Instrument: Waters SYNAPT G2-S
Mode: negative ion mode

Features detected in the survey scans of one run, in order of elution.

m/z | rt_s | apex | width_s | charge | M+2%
638.817 | 648 | 2.6e2 | 60 | - | -
374.822 | 648 | 2.0e2 | 25 | - | -
544.829 | 653 | 3.0e2 | 20 | - | -
605.871 | 653 | 2.2e2 | 132 | - | -
553.859 | 653 | 2.0e2 | 41 | - | -
338.858 | 653 | 1.6e2 | 64 | - | -
542.824 | 656 | 5.7e2 | 72 | - | -
402.905 | 656 | 2.8e2 | 48 | - | -
838.735 | 656 | 2.3e2 | 53 | - | -
662.731 | 656 | 1.7e2 | 40 | - | -
138.019 | 660 | 3.7e2 | 48 | - | -
621.847 | 660 | 2.4e2 | 44 | - | -
431.191 | 660 | 1.3e2 | 25 | - | -
636.815 | 664 | 1.1e3 | 72 | - | -
668.765 | 664 | 3.1e2 | 43 | - | -
267.955 | 664 | 1.4e2 | 40 | - | -
594.841 | 668 | 5.4e2 | 132 | - | -
364.860 | 668 | 4.3e2 | 56 | - | -
584.792 | 668 | 3.6e2 | 44 | - | -
838.687 | 668 | 2.4e2 | 31 | - | -
569.834 | 668 | 1.9e2 | 36 | - | -
804.705 | 668 | 1.7e2 | 16 | - | -
240.929 | 672 | 5.1e2 | 81 | - | -
748.784 | 672 | 4.1e2 | 20 | - | -
789.768 | 672 | 3.7e2 | 43 | - | -
652.777 | 672 | 3.6e2 | 41 | - | -
764.764 | 672 | 3.5e2 | 68 | - | -
710.738 | 672 | 3.3e2 | 33 | - | -
279.163 | 672 | 2.5e2 | 76 | - | -
137.892 | 672 | 2.3e2 | 89 | - | -
732.817 | 672 | 2.0e2 | 40 | - | -
830.743 | 676 | 5.3e2 | 33 | - | -
712.749 | 676 | 2.9e2 | 68 | - | -
165.042 | 676 | 2.8e2 | 84 | - | -
705.800 | 676 | 2.3e2 | 44 | - | -
277.066 | 676 | 2.2e2 | 101 | - | -
684.732 | 676 | 1.7e2 | 44 | - | -
694.773 | 681 | 6.5e2 | 101 | - | -
401.911 | 681 | 5.4e2 | 28 | - | -
612.813 | 681 | 4.2e2 | 60 | - | -
490.817 | 681 | 2.2e2 | 56 | - | -
107.050 | 681 | 2.0e2 | 23 | - | -
626.787 | 684 | 6.5e2 | 36 | - | -
364.866 | 684 | 5.0e2 | 40 | - | -
642.754 | 684 | 2.5e2 | 43 | - | -
376.899 | 684 | 2.5e2 | 41 | - | -
142.996 | 684 | 2.1e2 | 35 | - | -
182.950 | 684 | 1.8e2 | 51 | - | -
801.724 | 684 | 1.6e2 | 36 | - | -
309.173 | 688 | 4.1e2 | 89 | - | -
197.962 | 688 | 2.5e2 | 40 | - | -
340.864 | 688 | 2.5e2 | 25 | - | -
448.835 | 688 | 1.7e2 | 40 | - | -
521.909 | 688 | 1.5e2 | 41 | - | -
206.987 | 688 | 1.4e2 | 20 | - | -
788.765 | 692 | 1.1e3 | 84 | - | -
470.895 | 692 | 4.1e2 | 20 | - | -
407.186 | 692 | 1.8e2 | 36 | - | -
730.815 | 696 | 5.0e2 | 107 | - | -
338.865 | 696 | 3.7e2 | 33 | - | -
637.820 | 696 | 3.0e2 | 72 | - | -
680.795 | 696 | 3.0e2 | 23 | - | -
418.884 | 696 | 2.2e2 | 44 | - | -
296.888 | 696 | 1.7e2 | 49 | - | -
476.839 | 701 | 4.4e2 | 72 | - | -
842.779 | 701 | 4.2e2 | 44 | - | -
553.861 | 701 | 2.8e2 | 56 | - | -
385.937 | 701 | 2.8e2 | 84 | - | -
807.786 | 701 | 1.7e2 | 25 | - | -
202.857 | 701 | 1.2e2 | 33 | - | -
804.737 | 704 | 9.7e2 | 56 | 1 | 49
758.817 | 704 | 3.6e2 | 92 | - | -
181.976 | 704 | 3.4e2 | 81 | - | -
721.783 | 704 | 2.9e2 | 53 | - | -
825.808 | 704 | 2.0e2 | 28 | - | -
784.748 | 704 | 1.9e2 | 28 | - | -
516.806 | 709 | 4.6e2 | 124 | - | -
318.952 | 709 | 4.1e2 | 56 | - | -
570.836 | 709 | 3.8e2 | 56 | - | -
664.873 | 709 | 3.0e2 | 28 | - | -
605.879 | 709 | 3.0e2 | 41 | - | -
849.728 | 709 | 2.8e2 | 64 | - | -
673.864 | 709 | 2.5e2 | 77 | - | -
192.972 | 709 | 1.4e2 | 31 | - | -
205.966 | 709 | 1.3e2 | 28 | - | -
157.012 | 712 | 7.5e2 | 147 | - | -
220.954 | 712 | 3.7e2 | 109 | - | -
460.860 | 712 | 3.7e2 | 31 | - | -
822.718 | 712 | 3.2e2 | 96 | - | -
364.874 | 712 | 3.0e2 | 53 | - | -
348.883 | 712 | 2.7e2 | 36 | - | -
838.692 | 712 | 2.5e2 | 20 | - | -
146.923 | 712 | 2.0e2 | 84 | - | -
816.820 | 712 | 1.9e2 | 25 | - | -
736.748 | 716 | 6.8e2 | 96 | - | -
722.780 | 716 | 4.3e2 | 28 | - | -
518.823 | 716 | 2.6e2 | 33 | - | -
228.902 | 716 | 2.3e2 | 79 | - | -
129.929 | 716 | 2.1e2 | 28 | - | -
778.734 | 720 | 5.4e2 | 132 | - | -
574.776 | 720 | 2.8e2 | 36 | - | -
796.695 | 720 | 2.1e2 | 44 | - | -
746.793 | 724 | 5.0e2 | 31 | - | -
138.020 | 724 | 4.5e2 | 91 | - | -
469.907 | 724 | 2.8e2 | 28 | - | -
831.757 | 724 | 2.3e2 | 56 | - | -
237.944 | 729 | 5.6e2 | 73 | - | -
526.856 | 729 | 5.2e2 | 23 | - | -
748.790 | 729 | 4.3e2 | 43 | - | -
712.741 | 729 | 3.3e2 | 53 | - | -
644.762 | 729 | 2.5e2 | 16 | - | -
827.772 | 729 | 2.3e2 | 53 | - | -
494.822 | 729 | 2.0e2 | 36 | - | -
846.715 | 732 | 5.6e2 | 68 | - | -
292.986 | 732 | 4.8e2 | 156 | - | -
324.890 | 732 | 3.8e2 | 112 | - | -
128.035 | 732 | 3.3e2 | 101 | - | -
491.358 | 732 | 3.0e2 | 96 | - | -
296.891 | 732 | 1.9e2 | 31 | - | -
596.880 | 732 | 1.8e2 | 44 | - | -
290.858 | 732 | 1.7e2 | 48 | - | -
668.754 | 737 | 4.5e2 | 61 | - | -
798.714 | 737 | 3.2e2 | 53 | - | -
844.753 | 737 | 2.8e2 | 36 | - | -
408.849 | 737 | 2.4e2 | 72 | - | -
770.703 | 737 | 2.2e2 | 51 | - | -
521.912 | 737 | 1.6e2 | 28 | - | -
270.881 | 737 | 1.4e2 | 31 | - | -
381.230 | 740 | 1.1e3 | 36 | 1 | -
780.733 | 740 | 4.3e2 | 109 | - | -
323.169 | 740 | 4.0e2 | 35 | - | -
265.950 | 740 | 3.5e2 | 20 | - | -
584.791 | 740 | 3.0e2 | 51 | - | -
114.934 | 740 | 2.2e2 | 61 | - | -
254.905 | 744 | 6.6e2 | 140 | - | -
213.015 | 744 | 6.4e2 | 147 | - | -
179.055 | 744 | 3.3e2 | 92 | - | -
664.825 | 744 | 2.4e2 | 79 | - | -
840.727 | 744 | 2.2e2 | 20 | - | -
684.748 | 744 | 1.6e2 | 48 | - | -
128.960 | 748 | 5.8e2 | 84 | - | -
224.998 | 748 | 2.8e2 | 80 | - | -
768.709 | 748 | 2.6e2 | 28 | - | -
212.002 | 748 | 2.4e2 | 60 | - | -
836.762 | 748 | 2.2e2 | 88 | - | -
580.911 | 748 | 1.9e2 | 23 | - | -
823.757 | 748 | 1.8e2 | 32 | - | -
753.738 | 748 | 1.5e2 | 20 | - | -
135.895 | 752 | 6.5e2 | 73 | - | -
746.786 | 752 | 5.9e2 | 112 | - | -
187.097 | 752 | 4.2e2 | 88 | - | -
364.871 | 752 | 3.4e2 | 49 | - | -
389.160 | 752 | 3.3e2 | 23 | - | -
825.811 | 752 | 2.9e2 | 28 | - | -
326.185 | 752 | 2.1e2 | 81 | - | -
490.813 | 757 | 4.0e2 | 64 | - | -
376.902 | 757 | 3.9e2 | 104 | - | -
275.168 | 757 | 3.6e2 | 63 | - | -
726.720 | 757 | 3.3e2 | 21 | - | -
801.726 | 757 | 2.7e2 | 28 | - | -
376.947 | 757 | 2.5e2 | 77 | - | -
722.773 | 760 | 4.4e2 | 40 | - | -
586.804 | 760 | 3.2e2 | 80 | - | -
732.813 | 760 | 2.0e2 | 61 | - | -
502.843 | 765 | 5.8e2 | 32 | - | -
137.024 | 765 | 4.2e2 | 48 | - | -
712.751 | 765 | 3.8e2 | 92 | - | -
670.767 | 765 | 3.7e2 | 76 | - | -
832.753 | 765 | 3.3e2 | 53 | - | -
197.993 | 765 | 2.5e2 | 28 | - | -
776.761 | 765 | 2.1e2 | 28 | - | -
501.845 | 765 | 1.9e2 | 41 | - | -
209.079 | 768 | 4.3e2 | 137 | - | -
182.921 | 768 | 3.6e2 | 124 | - | -
314.169 | 768 | 3.0e2 | 25 | - | -
728.718 | 768 | 2.6e2 | 112 | - | -
616.757 | 768 | 1.3e2 | 25 | - | -
680.800 | 772 | 4.7e2 | 53 | - | -
196.024 | 772 | 3.5e2 | 112 | - | -
271.063 | 772 | 3.4e2 | 40 | - | -
409.310 | 772 | 3.2e2 | 48 | - | -
560.797 | 772 | 3.1e2 | 112 | - | -
341.003 | 772 | 3.0e2 | 33 | - | -
444.937 | 772 | 2.4e2 | 51 | - | -
792.765 | 772 | 1.8e2 | 32 | - | -
121.030 | 776 | 4.2e2 | 173 | - | -
151.012 | 776 | 3.6e2 | 168 | - | -
369.127 | 776 | 2.8e2 | 33 | - | -
642.756 | 776 | 2.6e2 | 60 | - | -
233.154 | 776 | 2.3e2 | 28 | - | -
265.948 | 780 | 4.7e2 | 43 | - | -
637.832 | 780 | 3.8e2 | 28 | - | -
448.829 | 780 | 3.2e2 | 60 | - | -
532.797 | 780 | 3.0e2 | 33 | - | -
849.750 | 780 | 2.5e2 | 21 | - | -
142.996 | 780 | 2.4e2 | 32 | - | -
154.948 | 785 | 2.9e2 | 68 | - | -
422.828 | 785 | 2.0e2 | 33 | - | -
686.743 | 785 | 1.6e2 | 32 | - | -
832.741 | 788 | 6.9e2 | 28 | - | -
531.104 | 788 | 4.3e2 | 35 | - | -
377.159 | 788 | 3.9e2 | 16 | - | -
349.911 | 788 | 3.0e2 | 35 | - | -
726.721 | 788 | 2.7e2 | 20 | - | -
250.144 | 788 | 2.5e2 | 52 | - | -
172.942 | 788 | 2.4e2 | 68 | - | -
165.042 | 788 | 1.9e2 | 81 | - | -
736.752 | 793 | 1.0e3 | 53 | - | -
425.256 | 793 | 9.0e2 | 20 | - | -
183.012 | 793 | 8.3e2 | 44 | - | -
390.879 | 793 | 8.3e2 | 156 | - | -
806.739 | 793 | 8.3e2 | 12 | - | -
626.789 | 793 | 7.4e2 | 35 | - | -
486.867 | 793 | 7.1e2 | 15 | - | -
516.819 | 793 | 6.6e2 | 15 | - | -
820.715 | 793 | 6.5e2 | 20 | - | -
447.142 | 793 | 6.4e2 | 20 | - | -
145.924 | 793 | 6.2e2 | 20 | - | -
395.129 | 793 | 5.9e2 | 28 | - | -
599.091 | 793 | 5.2e2 | 20 | - | -
318.952 | 793 | 4.6e2 | 32 | - | -
333.937 | 793 | 4.5e2 | 20 | - | -
180.924 | 793 | 4.4e2 | 73 | - | -
432.846 | 793 | 4.1e2 | 15 | - | -
738.754 | 793 | 4.1e2 | 48 | - | -
764.803 | 793 | 3.8e2 | 73 | - | -
569.841 | 793 | 3.8e2 | 35 | - | -
125.928 | 793 | 3.7e2 | 40 | - | -
281.925 | 793 | 3.6e2 | 28 | - | -
323.168 | 793 | 3.5e2 | 20 | - | -
417.897 | 793 | 3.0e2 | 112 | - | -
844.752 | 793 | 3.0e2 | 15 | - | -
583.117 | 793 | 3.0e2 | 40 | - | -
667.078 | 793 | 2.6e2 | 32 | - | -
596.884 | 793 | 1.8e2 | 32 | - | -
844.721 | 793 | 1.5e2 | 56 | - | -
610.815 | 796 | 1.2e3 | 32 | - | -
432.855 | 796 | 1.1e3 | 40 | - | -
542.827 | 796 | 1.0e3 | 65 | - | -
689.836 | 796 | 9.2e2 | 15 | - | -
825.809 | 796 | 9.0e2 | 25 | - | -
690.833 | 796 | 8.2e2 | 12 | - | -
474.839 | 796 | 7.8e2 | 60 | - | -
537.887 | 796 | 7.7e2 | 12 | - | -
778.740 | 796 | 7.5e2 | 15 | - | -
668.764 | 796 | 7.1e2 | 45 | - | -
710.749 | 796 | 5.9e2 | 119 | - | -
351.221 | 796 | 5.7e2 | 28 | - | -
558.801 | 796 | 5.6e2 | 84 | - | -
406.852 | 796 | 5.5e2 | 156 | - | -
418.881 | 796 | 5.4e2 | 20 | - | -
752.730 | 796 | 5.4e2 | 24 | - | -
642.765 | 796 | 5.3e2 | 40 | - | -
350.893 | 796 | 5.1e2 | 15 | - | -
392.877 | 796 | 5.1e2 | 48 | - | -
794.708 | 796 | 4.7e2 | 68 | - | -
337.204 | 796 | 3.8e2 | 52 | - | -
307.195 | 796 | 2.5e2 | 48 | - | -
401.922 | 796 | 2.5e2 | 71 | - | -
827.734 | 796 | 2.5e2 | 24 | - | -
602.788 | 796 | 1.8e2 | 28 | - | -
654.787 | 800 | 5.0e2 | 20 | - | -
132.900 | 800 | 3.1e2 | 56 | - | -
114.989 | 805 | 9.9e2 | 32 | - | -
342.872 | 805 | 2.6e2 | 48 | - | -
135.971 | 808 | 1.1e3 | 20 | - | -
150.916 | 808 | 9.6e2 | 44 | - | -
288.619 | 813 | 1.0e3 | 20 | - | -
184.876 | 813 | 6.7e2 | 20 | - | -
200.880 | 813 | 5.8e2 | 13 | - | -
261.851 | 817 | 5.9e2 | 31 | - | -
265.827 | 817 | 5.8e2 | 36 | - | -
215.868 | 817 | 5.3e2 | 23 | - | -
224.063 | 817 | 5.0e2 | 23 | - | -
194.905 | 821 | 1.1e3 | 53 | - | -
263.864 | 821 | 9.3e2 | 25 | - | -
149.995 | 821 | 5.8e2 | 53 | - | -
206.972 | 821 | 4.9e2 | 44 | - | -
437.847 | 821 | 3.9e2 | 33 | - | -
279.856 | 821 | 3.8e2 | 39 | - | -
196.915 | 821 | 3.7e2 | 20 | - | -
339.826 | 821 | 3.6e2 | 25 | - | -
379.819 | 821 | 3.6e2 | 20 | - | -
340.833 | 821 | 3.5e2 | 33 | - | -
392.779 | 821 | 3.4e2 | 60 | - | -
394.891 | 821 | 2.7e2 | 44 | - | -
174.877 | 821 | 2.3e2 | 28 | - | -
274.859 | 821 | 2.2e2 | 33 | - | -
492.772 | 821 | 1.9e2 | 39 | - | -
291.883 | 825 | 1.1e3 | 36 | - | -
143.935 | 825 | 9.9e2 | 28 | - | -
229.874 | 825 | 7.9e2 | 40 | - | -
323.855 | 825 | 7.8e2 | 44 | - | -
218.868 | 825 | 7.1e2 | 39 | - | -
173.871 | 825 | 7.1e2 | 23 | - | -
225.898 | 825 | 6.7e2 | 31 | - | -
217.862 | 825 | 6.6e2 | 20 | - | -
482.809 | 825 | 6.6e2 | 28 | - | -
443.830 | 825 | 4.5e2 | 33 | - | -
342.824 | 825 | 4.5e2 | 25 | - | -
227.884 | 825 | 4.2e2 | 35 | - | -
191.935 | 825 | 4.2e2 | 39 | - | -
162.933 | 825 | 4.2e2 | 41 | - | -
416.847 | 825 | 3.5e2 | 28 | - | -
247.893 | 825 | 3.3e2 | 36 | - | -
329.836 | 825 | 2.9e2 | 28 | - | -
279.864 | 825 | 2.8e2 | 20 | - | -
375.844 | 825 | 2.8e2 | 36 | - | -
446.763 | 825 | 2.3e2 | 36 | - | -
231.872 | 825 | 2.3e2 | 28 | - | -
728.696 | 825 | 2.1e2 | 28 | - | -
667.730 | 825 | 1.6e2 | 23 | - | -
572.784 | 825 | 1.3e2 | 23 | - | -
294.829 | 828 | 1.1e3 | 41 | - | -
492.804 | 828 | 1.1e3 | 31 | 1 | -
163.942 | 828 | 1.1e3 | 56 | - | -
135.902 | 828 | 1.0e3 | 28 | - | -
278.853 | 828 | 8.4e2 | 28 | - | -
359.870 | 828 | 6.7e2 | 39 | - | -
395.781 | 828 | 6.6e2 | 20 | - | -
428.794 | 828 | 6.2e2 | 35 | - | -
233.930 | 828 | 6.2e2 | 25 | - | -
605.754 | 828 | 6.1e2 | 15 | - | -
463.765 | 828 | 5.8e2 | 23 | - | -
166.910 | 828 | 5.7e2 | 48 | - | -
495.740 | 828 | 5.5e2 | 35 | - | -
422.822 | 828 | 5.4e2 | 20 | - | -
245.894 | 828 | 5.1e2 | 25 | - | -
285.908 | 828 | 4.6e2 | 35 | - | -
346.840 | 828 | 4.3e2 | 33 | - | -
407.814 | 828 | 4.0e2 | 33 | - | -
148.899 | 828 | 4.0e2 | 52 | - | -
354.833 | 828 | 3.8e2 | 33 | - | -
563.726 | 828 | 3.4e2 | 12 | - | -
524.745 | 828 | 3.3e2 | 20 | - | -
137.899 | 828 | 3.2e2 | 23 | - | -
344.813 | 828 | 3.1e2 | 23 | - | -
227.892 | 828 | 2.9e2 | 23 | - | -
603.758 | 828 | 2.9e2 | 28 | - | -
496.782 | 828 | 2.8e2 | 59 | - | -
393.787 | 828 | 2.8e2 | 24 | - | -
686.773 | 828 | 2.7e2 | 25 | - | -
427.754 | 828 | 2.7e2 | 28 | - | -
564.766 | 828 | 2.6e2 | 36 | - | -
311.836 | 828 | 2.2e2 | 40 | - | -
312.840 | 828 | 2.2e2 | 28 | - | -
401.830 | 828 | 2.0e2 | 44 | - | -
149.907 | 833 | 1.0e3 | 48 | - | -
350.857 | 833 | 8.8e2 | 28 | - | -
329.871 | 833 | 8.3e2 | 56 | - | -
595.697 | 833 | 6.8e2 | 20 | - | -
418.845 | 833 | 6.2e2 | 44 | - | -
427.857 | 833 | 5.5e2 | 67 | - | -
439.886 | 833 | 5.5e2 | 28 | - | -
459.830 | 833 | 5.0e2 | 72 | - | -
556.814 | 833 | 4.9e2 | 48 | - | -
537.768 | 833 | 4.9e2 | 28 | - | -
335.890 | 833 | 4.6e2 | 33 | - | -
550.801 | 833 | 4.4e2 | 20 | - | -
410.812 | 833 | 4.2e2 | 28 | - | -
193.917 | 833 | 4.1e2 | 28 | - | -
260.863 | 833 | 3.3e2 | 25 | - | -
560.793 | 833 | 3.0e2 | 28 | - | -
486.831 | 833 | 2.5e2 | 31 | - | -
199.941 | 833 | 2.2e2 | 51 | - | -
452.812 | 833 | 1.9e2 | 28 | - | -
611.773 | 833 | 1.7e2 | 28 | - | -
161.926 | 836 | 8.3e2 | 44 | - | -
211.908 | 836 | 7.7e2 | 56 | - | -
117.936 | 836 | 7.1e2 | 48 | - | -
237.907 | 836 | 6.6e2 | 48 | - | -
196.912 | 836 | 4.7e2 | 39 | - | -
307.889 | 836 | 4.7e2 | 51 | - | -
463.769 | 836 | 4.2e2 | 28 | - | -
308.859 | 836 | 3.5e2 | 39 | - | -
212.001 | 836 | 3.1e2 | 44 | - | -
591.722 | 836 | 3.0e2 | 36 | - | -
398.860 | 836 | 2.7e2 | 16 | - | -
147.935 | 836 | 2.0e2 | 31 | - | -
399.855 | 836 | 1.9e2 | 24 | - | -
663.684 | 836 | 1.8e2 | 41 | - | -
455.815 | 836 | 1.5e2 | 28 | - | -
317.879 | 841 | 1.1e3 | 48 | - | -
197.910 | 841 | 4.9e2 | 24 | - | -
618.783 | 841 | 4.0e2 | 44 | - | -
507.876 | 841 | 3.0e2 | 52 | - | -
303.913 | 841 | 2.6e2 | 36 | - | -
358.832 | 841 | 2.1e2 | 20 | - | -
339.865 | 844 | 8.6e2 | 51 | - | -
443.864 | 844 | 7.3e2 | 43 | - | -
624.802 | 844 | 5.6e2 | 39 | - | -
190.873 | 844 | 3.5e2 | 39 | - | -
650.757 | 844 | 2.9e2 | 44 | - | -
261.889 | 844 | 1.9e2 | 28 | - | -
514.891 | 844 | 1.8e2 | 48 | - | -
421.811 | 844 | 1.8e2 | 35 | - | -
387.833 | 844 | 1.4e2 | 28 | - | -
321.857 | 849 | 2.8e2 | 23 | - | -
349.852 | 849 | 2.6e2 | 44 | - | -
258.915 | 849 | 2.4e2 | 64 | - | -
